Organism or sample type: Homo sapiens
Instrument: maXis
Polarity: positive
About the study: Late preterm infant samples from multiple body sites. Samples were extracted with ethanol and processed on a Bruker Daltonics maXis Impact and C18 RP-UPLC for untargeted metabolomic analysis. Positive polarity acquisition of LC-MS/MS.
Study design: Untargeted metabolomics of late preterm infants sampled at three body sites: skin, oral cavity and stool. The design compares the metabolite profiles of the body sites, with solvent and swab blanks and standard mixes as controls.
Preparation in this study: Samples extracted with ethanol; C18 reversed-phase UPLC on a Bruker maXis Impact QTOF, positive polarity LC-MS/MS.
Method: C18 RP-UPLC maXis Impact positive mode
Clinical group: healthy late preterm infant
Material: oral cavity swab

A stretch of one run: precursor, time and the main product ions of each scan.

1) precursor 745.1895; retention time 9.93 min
Peak m/z	Int.
745.186	999
738.512	42
680.466	45
679.467	59
563.382	47
554.375	44
525.350	78
505.338	71
467.313	71
447.294	76
438.289	100
409.269	101
389.256	43
380.251	106
337.106	85
186.125	43
175.131	50
117.091	44

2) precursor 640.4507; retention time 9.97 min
Peak m/z	Int.
640.451	999
337.106	76
325.200	77

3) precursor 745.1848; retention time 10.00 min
Peak m/z	Int.
745.186	999
737.509	67
679.464	55
563.378	59
525.361	56
505.340	49
496.837	61
496.333	81
467.818	56
467.311	98
447.298	66
438.295	59
409.772	50
409.272	78
389.252	56
380.248	66
337.107	54
117.092	81

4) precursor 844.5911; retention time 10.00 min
Peak m/z	Int.
844.589	999
795.553	23
738.511	34
737.504	36
679.466	32
622.426	22
621.425	58
563.381	51
505.337	51
447.296	49
389.252	44
337.109	37
233.177	37
215.149	27
186.124	35
175.133	33
157.105	31
117.091	37

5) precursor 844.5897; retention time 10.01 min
Peak m/z	Int.
844.590	999
737.509	33
679.465	38
622.423	20
621.423	40
563.382	50
505.337	50
447.296	59
389.254	38
337.108	16
273.190	15
233.176	20
215.145	20
186.123	43
175.134	39
157.123	30
117.091	42
115.076	18

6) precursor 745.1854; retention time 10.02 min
Peak m/z	Int.
745.185	999
737.504	78
679.457	59
621.421	60
563.379	75
554.372	77
525.358	51
505.336	57
496.835	59
496.332	75
467.311	101
447.296	81
438.288	112
409.770	50
409.269	69
389.254	55
380.252	79
337.108	50

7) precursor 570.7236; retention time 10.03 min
Peak m/z	Int.
570.722	999
563.383	53
505.341	43
438.293	31
423.196	47
389.252	35
365.146	52
337.104	56
307.102	35
305.098	33
251.061	37
249.063	66
232.117	71
204.096	35
203.095	53
183.080	30
175.071	29
174.073	70

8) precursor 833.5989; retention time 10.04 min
Peak m/z	Int.
830.069	305
795.555	392
737.501	522
679.465	674
621.422	674
563.380	580
505.338	694
448.297	257
447.293	991
389.252	656
233.176	602
186.125	560
175.134	853
157.124	575
157.103	378
117.092	999
115.075	502
99.081	343

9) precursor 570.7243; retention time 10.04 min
Peak m/z	Int.
570.722	999
563.374	43
539.277	39
447.299	60
409.276	28
389.250	29
365.148	58
331.213	34
307.110	33
251.060	45
249.064	53
247.053	33
232.113	36
203.095	75
175.070	39
174.072	89
155.078	61
99.079	34

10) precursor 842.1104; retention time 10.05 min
Peak m/z	Int.
795.551	519
737.508	650
680.467	327
679.463	888
621.421	787
564.387	391
563.381	999
505.336	885
447.296	920
389.253	674
313.203	305
233.177	443
186.125	521
175.134	643
157.122	473
157.103	348
117.092	726
99.081	351

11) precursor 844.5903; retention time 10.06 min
Peak m/z	Int.
844.589	999
795.551	21
737.509	38
680.473	20
679.467	47
622.428	21
621.423	39
563.381	47
505.338	51
447.293	44
389.253	42
331.214	27
233.176	21
186.125	47
175.134	38
157.106	24
117.092	43
115.076	22

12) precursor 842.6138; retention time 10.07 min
Peak m/z	Int.
795.552	407
737.508	700
680.472	419
679.464	821
621.424	881
563.382	872
506.342	353
505.339	853
447.295	999
389.254	882
337.106	385
233.176	531
215.147	372
186.125	677
175.134	825
157.123	403
157.104	393
117.091	885
